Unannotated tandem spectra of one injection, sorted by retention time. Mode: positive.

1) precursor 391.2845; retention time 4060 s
Product m/z    height
148.9547       999
279.1078       971
113.0743       358
260.9953       243
167.0197       218
373.2707       90
374.2355       26
279.9307       23
233.1559       22
277.8206       19
289.2675       16
333.2218       12
251.1552       11
345.3070       10
347.2573       10

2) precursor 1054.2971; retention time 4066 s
Product m/z    height
355.0702       999
221.0844       892
149.0448       842
299.0618       739
225.0427       613
359.0287       584
281.0514       568
356.0709       484
239.0947       411
341.0189       384
285.0101       383
300.0619       275
360.0309       240
282.0515       236
415.0359       231
222.0844       188
416.0367       184
344.9761       161

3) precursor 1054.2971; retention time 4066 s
Product m/z    height
355.0699       999
221.0843       748
299.0620       700
149.0450       611
359.0287       566
281.0514       537
225.0430       488
239.0950       366
341.0181       362
285.0099       339
415.0371       317
344.9767       148
167.0555       130
400.9846       97
429.0895       95
418.9946       69
266.9986       68
295.1026       53

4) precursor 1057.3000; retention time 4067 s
Product m/z    height
149.0449       999
221.0842       847
355.0697       793
299.0617       680
225.0428       645
356.0705       614
281.0515       544
359.0287       500
357.0680       453
285.0096       450
239.0950       446
360.0295       366
341.0177       360
300.0627       330
222.0845       300
282.0521       268
361.0256       261
301.0586       258

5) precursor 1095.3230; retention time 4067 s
Product m/z    height
1077.0138      999
1060.0413      957
1077.9663      948
1067.3154      651
786.7229       621
805.4398       531
1036.6522      495
1086.4019      494
641.7887       469
484.3011       425
726.5822       308
832.2424       290
949.1262       290
333.3032       284
782.8275       276
1023.2159      270
575.5193       266
1019.6139      261

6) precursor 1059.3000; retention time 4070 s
Product m/z    height
149.0449       999
221.0845       536
299.0621       455
225.0428       428
301.0587       370
281.0516       346
285.0101       341
300.0627       290
361.0258       287
283.0492       286
287.0073       274
239.0943       271
151.0414       268
286.0098       246
223.0809       236
359.0301       220
357.0674       215
167.0554       208

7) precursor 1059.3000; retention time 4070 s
Product m/z    height
357.0402       999
1059.2904      826
356.0168       680
355.0560       642
358.0254       623
282.9981       418
281.0060       408
506.1262       390
431.0873       381
505.1303       370
432.0793       365
282.0016       362
430.1121       282
504.1188       242
359.0264       241
433.0468       224
507.1038       211
343.0010       199

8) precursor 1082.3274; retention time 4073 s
Product m/z    height
1064.0502      999
1064.8455      972
1021.9453      758
355.1293       589
393.2442       311
429.1398       265
779.6493       242
1047.0850      238
756.7694       186
1022.9994      185
891.0356       180
476.2158       177
1037.0569      176
1066.4097      164
597.5475       163
503.2036       157
1023.9939      147
936.6890       143

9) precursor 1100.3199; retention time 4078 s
Product m/z    height
837.8901       999
1040.1442      769
1041.6663      634
1082.2300      460
816.5419       402
844.8639       362
941.5560       346
781.5834       301
355.0476       288
1081.2133      285
1070.0461      239
936.1794       228
1064.1841      219
827.9429       219
832.5016       214
325.0360       190
1083.1670      172
547.4318       164

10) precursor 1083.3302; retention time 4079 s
Product m/z    height
1067.0702      999
1039.3708      679
897.5680       586
1025.4503      537
1068.0165      451
902.9437       426
508.5280       406
767.6600       388
505.2288       333
527.4445       316
830.0048       250
399.2513       249
864.7860       227
883.9539       219
1024.1078      216
969.1642       210
839.8970       198
814.8186       194

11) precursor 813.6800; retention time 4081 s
Product m/z    height
183.9993       999
795.7721       226
628.6077       161
753.7310       38
754.6281       38
627.6895       16
794.8322       15
599.6321       13
630.7310       11

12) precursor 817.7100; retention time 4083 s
Product m/z    height
184.0291       999
800.7460       291
799.7987       207
496.5073       147
185.0286       140
550.5462       115
495.5065       112
576.5351       87
798.7498       82
544.5368       65
549.5402       62
575.5546       59
578.6008       42
572.5648       41
186.0292       40
524.5286       33
782.7339       31
543.5718       31

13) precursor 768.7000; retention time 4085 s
Product m/z    height
523.5193       999
495.4925       906
522.5288       801
494.5047       745
579.5472       581
551.5267       576
497.4961       492
496.4984       466
550.5535       414
468.4747       358
751.7432       338
578.5607       321
469.4434       290
493.4909       265
521.5319       214
467.4853       140
627.6403       123
525.5176       102

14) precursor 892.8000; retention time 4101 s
Product m/z    height
577.5667       999
619.5385       780
875.7913       519
857.7838       514
601.5671       400
575.5446       376
593.5596       331
547.5092       220
591.5422       196
605.5693       126
493.4019       118
549.5309       97
578.5612       75
603.5564       61
874.8058       59
579.5465       55
839.7919       53
621.5408       53

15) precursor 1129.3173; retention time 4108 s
Product m/z    height
221.0845       999
355.0699       927
149.0450       833
225.0430       726
359.0290       671
299.0623       666
281.0516       555
239.0951       530
341.0184       408
285.0097       386
356.0707       370
360.0301       283
357.0681       258
222.0848       223
415.0375       216
300.0619       209
301.0588       183
167.0552       174

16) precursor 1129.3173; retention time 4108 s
Product m/z    height
355.0702       999
221.0845       916
149.0450       804
359.0290       764
299.0620       719
281.0513       644
225.0431       633
341.0182       512
239.0950       477
285.0099       445
356.0708       422
360.0292       290
415.0368       232
300.0625       210
342.0190       206
222.0849       191
167.0553       175
282.0511       167

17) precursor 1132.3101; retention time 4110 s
Product m/z    height
221.0843       999
149.0451       827
355.0703       660
225.0434       561
357.0678       498
356.0713       464
359.0309       446
299.0629       437
281.0517       405
360.0294       405
239.0955       389
361.0266       380
285.0098       358
343.0166       295
341.0194       293
223.0809       283
222.0848       246
300.0630       241

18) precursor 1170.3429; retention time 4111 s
Product m/z    height
1154.2314      999
562.3468       376
246.9379       368
984.0875       354
938.0636       349
721.7877       318
512.4939       307
1055.0913      288
1153.2889      271
1152.5876      252
967.0416       242
829.9354       230
1098.3695      230
1037.3638      224
1057.0712      209
839.9575       204
1040.9523      202
404.7300       197

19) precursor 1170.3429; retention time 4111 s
Product m/z    height
1152.3013      999
1120.0518      753
797.0073       603
555.4034       524
845.5157       500
884.7129       452
937.3630       450
921.5815       422
1112.2854      406
1052.0292      380
1039.5382      370
827.0303       366
598.4037       364
1002.6038      356
1050.0114      279
1109.7061      275
1065.1951      258
1037.9880      249

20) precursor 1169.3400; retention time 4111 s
Product m/z    height
1151.3622      999
1152.1519      538
1109.0492      189
1134.3154      170
953.0833       149
839.7532       148
957.7241       146
1077.0515      133
998.1206       123
1126.7046      122
1112.1150      121
1023.3455      104
991.1819       101
477.3398       93
866.7799       91
651.6133       86
614.5880       84
1106.2583      84

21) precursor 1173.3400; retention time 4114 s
Product m/z    height
1155.4117      999
549.3663       600
587.6127       505
920.5690       470
395.3503       441
851.8596       427
748.7002       418
964.2296       356
1072.9807      351
371.1749       326
343.1930       282
824.0419       256
835.6250       246
505.2608       234
356.0820       198
973.0729       192
354.9944       191
282.0204       180

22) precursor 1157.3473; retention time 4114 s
Product m/z    height
1113.0804      999
1140.0665      984
1123.2040      609
429.0915       513
1098.0771      498
429.9126       478
1109.6605      438
1099.0062      380
539.3840       367
996.5200       320
1141.1619      289
503.1617       275
1012.9821      275
1120.1105      269
880.8260       245
1070.3289      243
1113.9153      241
876.7825       234

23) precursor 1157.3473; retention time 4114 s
Product m/z    height
1139.1799      999
1121.4812      467
429.1891       446
1140.1171      425
988.9050       405
1095.3849      269
1075.3608      258
355.1601       238
884.9506       237
1041.9417      228
632.6792       227
926.1945       225
811.8252       213
1099.4596      213
509.2544       212
399.2338       203
741.9476       202
1026.1096      197

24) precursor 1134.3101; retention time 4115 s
Product m/z    height
431.0939       999
357.0588       830
432.0523       685
433.0848       601
356.0401       588
430.0926       585
355.0368       504
358.0483       448
429.0924       401
343.0686       353
359.0221       345
507.0907       275
283.0076       265
342.0266       239
505.1840       226
344.0716       207
506.1420       206
282.0084       183

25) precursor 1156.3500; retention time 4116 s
Product m/z    height
1138.1038      999
355.1615       512
1139.1152      507
1121.0449      325
1096.1747      278
429.1010       231
868.3833       227
503.2689       210
540.9026       204
1111.0518      195
1123.9132      177
784.5533       174
953.6284       169
281.1235       160
1096.9973      142
1075.1969      131
768.7794       130
1094.3691      124

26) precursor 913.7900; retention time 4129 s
Product m/z    height
896.8396       999
895.9247       165
616.5990       123
878.8676       76
615.5798       65
853.9698       62
600.6523       60
602.7228       45
614.6381       44
599.5942       41
613.6531       37
895.0073       30
897.8053       21
597.6958       19
601.6262       19
631.6815       18
629.6136       17
618.6882       17

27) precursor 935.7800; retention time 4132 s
Product m/z    height
918.8276       999
638.6265       186
917.8890       173
602.5969       155
588.6373       139
875.7184       107
919.7734       84
636.5784       80
877.7133       79
900.8237       77
637.5842       73
601.6576       65
587.5735       59
683.3689       55
650.6034       44
600.5771       40
639.7346       37
635.5386       34

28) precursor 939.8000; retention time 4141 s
Product m/z    height
921.8867       999
623.6323       478
657.5988       376
879.6830       363
659.5228       343
922.9497       201
641.5044       141
880.7153       115
904.1134       100
905.0828       89
823.8370       74
305.9712       66
601.4716       64
683.7250       64
685.4218       57
675.4988       52
673.5786       52
665.5459       51

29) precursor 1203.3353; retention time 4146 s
Product m/z    height
149.0450       999
225.0431       814
299.0620       753
221.0845       712
281.0514       634
285.0100       580
359.0289       575
239.0949       389
341.0179       292
355.0701       281
344.9764       269
300.0627       214
360.0304       206
167.0553       189
222.0841       163
282.0527       159
266.9995       158
356.0706       150

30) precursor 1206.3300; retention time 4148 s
Product m/z    height
431.0803       999
429.0999       842
430.0817       765
505.1756       717
355.0453       672
340.9897       625
504.1508       577
280.9712       574
356.1391       515
1189.3292      482
432.0833       438
357.0942       436
283.0481       329
503.1125       322
343.0398       312
1173.3301      278
358.0859       241
341.9993       220

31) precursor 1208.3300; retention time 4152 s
Product m/z    height
431.1351       999
432.1837       790
430.1667       678
357.0688       559
505.1002       550
429.0645       482
343.0485       427
358.0882       400
355.0973       388
507.2221       358
433.1317       357
356.1203       355
1191.3694      341
1175.1350      326
342.0507       301
504.2256       300
506.1318       295
281.0906       293

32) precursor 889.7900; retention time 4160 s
Product m/z    height
872.9122       999
854.8378       316
590.5807       298
871.9501       265
618.6808       252
589.6046       219
609.6798       180
575.5812       160
573.5890       152
829.9441       149
601.5918       143
576.5944       140
592.5395       120
574.5992       116
549.6741       109
547.5635       107
830.8427       95
621.6885       93

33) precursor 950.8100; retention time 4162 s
Product m/z    height
933.8123       999
651.5718       148
653.6057       125
602.5889       121
603.5881       121
652.6207       101
650.5796       100
601.5731       74
915.8475       52
934.5697       42
600.5292       37
649.5913       32
604.5639       20
627.6614       15
605.6860       14
599.6472       14
339.2906       14
313.3314       13

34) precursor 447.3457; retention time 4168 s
Product m/z    height
289.0851       999
141.0849       666
307.1714       310
99.0885        145
149.0674       56
431.1111       42
429.4382       25
289.9630       22
287.7975       21
286.9719       12
167.0452       12

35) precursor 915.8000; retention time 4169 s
Product m/z    height
898.8033       999
616.6033       196
897.9423       169
855.8500       162
880.9282       143
601.5757       123
615.5935       119
618.6583       116
575.7772       89
602.5849       85
604.6425       69
617.6069       65
897.0393       64
573.7073       58
856.7900       45
603.5508       44
633.5012       42
857.8345       42

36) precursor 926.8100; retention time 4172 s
Product m/z    height
909.8175       999
604.5992       405
908.8119       330
605.6517       255
603.6545       229
627.5907       179
602.6173       135
623.7118       117
625.6332       112
606.6212       109
601.5525       101
891.9872       86
626.6810       82
578.6401       77
652.5535       77
628.8254       72
645.5964       71
910.5959       68

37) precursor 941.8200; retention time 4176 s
Product m/z    height
923.8774       999
882.7885       364
685.8928       256
661.6328       247
881.7614       235
659.7132       162
853.9410       161
686.7042       153
643.5616       149
883.9058       123
924.8959       116
867.6091       111
573.8026       106
575.5881       102
601.6146       95
905.8986       94
577.1820       91
863.7817       89

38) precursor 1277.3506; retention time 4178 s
Product m/z    height
355.0513       999
429.0694       778
503.1479       471
431.0876       450
281.0066       406
430.1025       364
340.9943       330
357.0955       325
356.0811       282
505.2099       263
504.2617       255
341.9663       226
1245.2466      195
267.0033       188
326.9610       172
577.3051       116
281.9741       115
343.0736       88

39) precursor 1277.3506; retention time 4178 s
Product m/z    height
429.1343       999
355.0507       862
430.2214       519
356.0506       465
281.0706       456
503.1597       451
341.0192       367
504.1487       309
1244.2828      159
282.0830       154
342.0702       128
415.1216       103
325.0323       95
327.0399       85
266.9924       83
577.1860       76
1022.3196      70
369.2654       70

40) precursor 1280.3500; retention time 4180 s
Product m/z    height
355.1022       999
357.0577       945
431.1186       919
356.0716       674
429.1359       598
430.1170       562
281.1038       514
504.2650       501
505.2509       432
341.1282       336
432.1479       292
343.0714       264
503.0848       262
1263.3878      258
282.1474       226
283.1497       219
358.0186       206
342.0417       203

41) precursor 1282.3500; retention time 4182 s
Product m/z    height
431.0956       999
357.1061       917
356.0696       731
355.0986       649
505.1381       611
432.0465       495
358.0927       472
343.0326       446
283.0844       421
430.0808       403
1249.2904      396
429.1242       395
433.0978       374
504.1436       338
281.1352       300
507.2010       290
359.0312       267
506.1809       214

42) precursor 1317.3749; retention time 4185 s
Product m/z    height
1299.3582      999
1290.8317      587
1135.0635      537
1256.6111      478
1300.3198      467
824.0428       454
1240.2308      452
1101.6915      435
1229.2443      390
979.4281       343
916.2114       315
1027.9722      311
887.8019       285
1163.3998      273
721.7675       272
1052.9856      257
1206.2441      254
768.0782       243

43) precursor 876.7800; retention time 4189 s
Product m/z    height
859.8243       999
579.5621       300
578.5481       260
577.5358       251
602.5460       245
603.5486       232
576.5507       158
580.5490       128
601.5840       127
621.5336       121
575.5449       102
597.5484       90
841.8032       81
581.5744       80
858.9995       76
595.5095       54
599.5418       53
600.6284       44

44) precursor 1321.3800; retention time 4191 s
Product m/z    height
1303.3123      999
881.9297       365
636.0430       296
1176.8357      281
1292.0057      252
1047.7738      209
523.5901       208
888.2894       186
1304.2286      186
1127.4803      156
1215.2787      140
1305.6460      139
459.2884       124
355.0724       119
1262.2853      118
890.0026       94
534.9478       85
949.5317       79

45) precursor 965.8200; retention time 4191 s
Product m/z    height
947.8870       999
948.8552       830
666.5481       323
930.8652       271
604.7089       260
603.5728       209
929.8988       146
709.4371       135
683.5778       114
620.6450       105
665.6236       87
577.5847       83
921.9868       80
619.5820       78
649.5848       67
575.7091       65
794.5356       64
589.5948       61

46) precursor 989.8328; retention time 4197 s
Product m/z    height
972.8486       999
971.8099       901
929.8677       301
692.5300       149
958.0239       139
945.0172       110
689.7550       109
904.7947       108
931.7271       105
926.7635       94
954.5718       79
827.8314       77
849.8247       76
676.5752       72
643.6510       69
601.7848       69
296.0678       66
691.5965       66

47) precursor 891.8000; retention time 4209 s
Product m/z    height
592.5583       999
874.8636       588
620.7008       435
856.8739       399
591.6338       376
618.6887       349
576.6400       318
617.5865       290
575.6545       224
619.6671       213
578.6758       190
873.9847       161
604.6244       154
577.6450       132
593.6295       92
609.5798       88
590.7054       83
611.7280       78

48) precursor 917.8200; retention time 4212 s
Product m/z    height
618.6182       999
917.8212       591
900.8000       565
882.8669       505
617.5453       407
899.6858       348
602.6185       212
601.6146       177
620.6062       176
604.6326       136
575.6104       117
872.8182       111
578.6182       108
603.5278       106
619.6196       98
857.9116       92
576.6064       89
577.6913       87

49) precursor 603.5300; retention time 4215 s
Product m/z    height
265.2495       999
321.2961       236
339.2912       234
247.2318       218
319.2765       205
529.5526       202
320.2845       201
546.5450       159
528.5696       150
266.2097       149
263.2507       139
264.2556       112
135.0715       102
547.5421       99
149.1027       91
163.1231       63
340.2785       56
245.2110       56

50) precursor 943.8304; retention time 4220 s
Product m/z    height
925.9578       999
884.8867       407
661.7012       385
883.7509       266
926.9987       263
645.7802       215
687.5620       206
576.5942       186
602.6434       161
686.6728       152
615.6635       141
578.6964       140
601.5762       138
673.5726       135
616.6908       130
604.4554       126
605.6000       109
663.5925       107

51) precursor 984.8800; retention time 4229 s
Product m/z    height
966.9227       999
924.9489       251
967.8116       193
601.6317       190
602.5596       137
702.6600       103
942.8483       99
603.5662       98
703.6926       90
885.9573       86
577.6271       85
657.6542       78
579.5506       78
838.7023       77
365.3297       76
957.2506       75
353.2313       75
605.8147       73

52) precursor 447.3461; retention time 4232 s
Product m/z    height
289.0592       999
141.0673       642
307.1354       291
85.1015        167
99.1187        150
148.9228       41
431.1672       29
429.3559       27
167.0631       14
83.0959        14
289.9673       14

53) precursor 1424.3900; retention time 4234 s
Product m/z    height
429.1578       999
355.0497       686
341.0439       281
325.1284       215
1406.4233      121
1366.6713      115
503.1385       105
1139.7650      90
950.8949       87
1220.1760      63
375.0801       55
1232.4194      42

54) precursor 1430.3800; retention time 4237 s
Product m/z    height
1412.4121      999
429.0326       731
343.1151       692
431.3604       646
341.2263       565
430.0483       425
356.1703       402
432.1762       390
342.0871       245
358.8488       234
329.9374       166
355.3006       161

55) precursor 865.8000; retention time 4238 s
Product m/z    height
565.5259       999
566.5359       914
591.5586       805
592.5395       748
578.5349       623
579.5757       592
848.8018       570
580.5679       540
527.5092       537
564.5353       534
525.4797       412
590.5439       383
577.5334       381
553.5253       364
605.5504       314
847.7858       269
567.5324       267
606.5577       263

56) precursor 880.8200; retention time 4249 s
Product m/z    height
580.5859       999
579.5594       704
581.5647       584
606.5626       541
607.5687       461
599.5596       438
605.5760       361
578.5796       350
863.8761       315
625.5680       261
604.5818       134
577.5582       126
863.0251       72
603.5597       56
623.5928       53
624.8695       39
597.6024       36
608.5886       33

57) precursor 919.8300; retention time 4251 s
Product m/z    height
620.5717       999
637.5485       735
623.6478       566
902.7927       559
604.5479       550
901.8419       531
619.6677       495
603.5923       384
884.7621       317
639.5231       308
663.5742       250
621.6726       221
618.6205       208
605.4872       193
617.7468       184
606.6705       159
622.8561       154
662.7316       152

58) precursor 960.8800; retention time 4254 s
Product m/z    height
943.9408       999
942.8679       661
925.8241       435
577.5919       300
578.6175       240
617.6200       188
704.6964       162
603.8285       152
579.4229       151
678.6156       144
366.3994       125
644.4130       113
619.7308       110
900.9061       105
605.4641       103
607.5820       91
877.7167       88
928.8143       85

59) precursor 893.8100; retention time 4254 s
Product m/z    height
620.6185       999
594.5706       539
578.5812       454
876.8281       395
619.5950       350
593.5839       279
577.6067       266
858.9319       210
602.5809       124
601.6312       79
592.6023       63
875.7479       61
576.6703       50
840.9120       41
575.6094       40
621.5962       25
493.5156       24
591.5260       23

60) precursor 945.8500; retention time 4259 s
Product m/z    height
928.0175       999
618.7455       754
577.6958       481
604.5683       481
578.5651       367
928.9969       363
603.5904       328
662.6810       323
646.6288       301
617.6648       262
910.9022       254
909.7949       254
672.7415       236
815.6282       230
904.6935       228
620.6779       208
885.6997       198
602.4904       155

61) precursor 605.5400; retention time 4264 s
Product m/z    height
265.3049       999
266.2467       783
247.2596       261
530.5557       221
340.3049       208
248.2738       195
267.2278       182
339.2873       164
321.2879       158
322.2877       147
135.1120       131
341.3093       105
149.1253       100
531.5674       92
320.2595       62
163.1564       57
165.1699       57
151.1433       55

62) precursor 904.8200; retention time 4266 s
Product m/z    height
605.6039       999
604.6099       905
603.6273       500
887.8766       500
602.6276       216
606.5878       162
607.5781       146
601.5770       59
869.8557       45
886.8973       38
631.6971       36
630.6089       28
577.5837       24
579.5729       14
576.5600       13
578.6158       11

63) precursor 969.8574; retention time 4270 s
Product m/z    height
951.9518       999
952.9478       735
909.7944       114
594.5369       105
636.6624       103
618.6217       98
608.6584       80
934.9132       76
934.1110       68
619.5565       64
671.5901       63
894.0817       61
685.6557       60
495.5523       60
622.5955       59
923.9470       58
606.6246       54
607.7422       52

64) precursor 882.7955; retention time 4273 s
Product m/z    height
625.5695       999
599.5411       956
626.5507       741
600.5259       669
597.5503       465
598.5347       305
601.5377       259
602.5260       134
577.5712       99
603.5624       90
627.5763       87
604.5782       78
578.5482       76
864.8529       63
628.6105       49
575.5876       39
580.6538       29
579.6665       29

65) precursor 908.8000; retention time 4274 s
Product m/z    height
908.8016       999
625.6525       474
623.6709       265
627.6362       163
626.6356       159
624.7181       88
628.6509       55
603.7012       44
651.6290       31
601.6746       26
605.6970       17
604.7391       14
652.6418       11
597.6383       11
599.6731       9
602.6925       8
606.6953       6

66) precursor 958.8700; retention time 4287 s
Product m/z    height
941.9072       999
657.6162       120
607.6182       100
658.6342       100
608.6139       90
656.6077       89
940.9355       86
675.5804       83
659.7186       80
677.6631       66
609.6108       61
674.6145       58
655.6843       55
606.7004       46
923.8977       42
627.6266       42
630.5515       34
629.6820       27

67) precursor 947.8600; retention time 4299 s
Product m/z    height
929.7727       999
606.5648       623
620.6185       484
648.6187       429
604.7676       322
930.8011       321
632.5494       304
605.5671       244
912.8878       154
665.6388       139
572.5795       137
663.4987       130
649.3229       125
619.7085       118
890.3843       116
646.5902       102
789.6112       97
645.7209       92

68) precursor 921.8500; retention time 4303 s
Product m/z    height
620.5497       999
622.6707       680
619.5087       506
606.5580       467
904.9108       360
605.6508       349
903.9530       316
886.8853       316
621.5511       252
648.7134       114
602.6968       73
594.7046       72
604.6028       66
607.2933       62
623.6311       48
639.6415       47
601.5822       41
647.6324       37

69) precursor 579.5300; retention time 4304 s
Product m/z    height
239.1945       999
267.2386       733
266.2492       342
265.2539       302
123.0862       163
240.2161       158
249.2389       148
137.0685       147
151.1151       123
165.1386       104
221.2662       97
248.2284       88
247.2194       76
322.3022       73
504.5268       52
125.1533       52
323.3371       51
179.2284       50

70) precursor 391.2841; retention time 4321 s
Product m/z    height
148.9829       999
279.1265       914
113.0966       341
166.9392       224
261.1324       201
71.0911        125
373.3106       94
279.7368       51
374.3167       21
345.3045       16
233.1418       14
289.1953       10
275.2276       10

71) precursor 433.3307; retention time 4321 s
Product m/z    height
275.1061       999
289.0887       944
141.0795       649
127.0710       606
85.1052        312
293.1411       295
320.9377       277
307.2035       248
322.9801       228
148.9668       179
99.1280        157
415.4213       136
416.3385       56
210.9068       38
318.9840       35
209.0213       26
414.4622       25
375.3330       22

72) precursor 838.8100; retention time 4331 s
Product m/z    height
565.5882       999
821.7788       742
564.6165       631
779.7584       529
539.6060       401
538.5474       367
537.5516       305
820.8391       285
551.5745       170
653.7264       163
579.5857       145
563.6140       138
780.7406       119
778.6992       103
552.6656       73
553.6262       71
761.5602       67
791.6815       64

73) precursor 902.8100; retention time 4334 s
Product m/z    height
603.6011       999
885.8521       238
601.5872       209
605.5903       140
602.8708       52
629.5807       35
604.6196       32
867.8270       25
577.5538       16
575.5985       15
884.9962       13

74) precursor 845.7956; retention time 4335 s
Product m/z    height
589.5975       999
563.5935       928
577.5610       213
603.5894       125
183.9664       100
827.8148       95
828.7826       61
321.2567       53
281.2778       30
571.5525       27
565.5757       24
561.5370       22
184.9944       21
574.5408       19
307.3763       17
591.6736       17
548.6237       16
590.6123       16

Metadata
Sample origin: Mus musculus
Mass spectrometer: LTQ Orbitrap Velos
This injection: method: lipidomics LC-MS/MS positive mode, LTQ Orbitrap Velos; time: 2 days; material: lung
Title: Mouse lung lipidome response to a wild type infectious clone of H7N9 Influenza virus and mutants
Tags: omics, lipidomics, H7N9
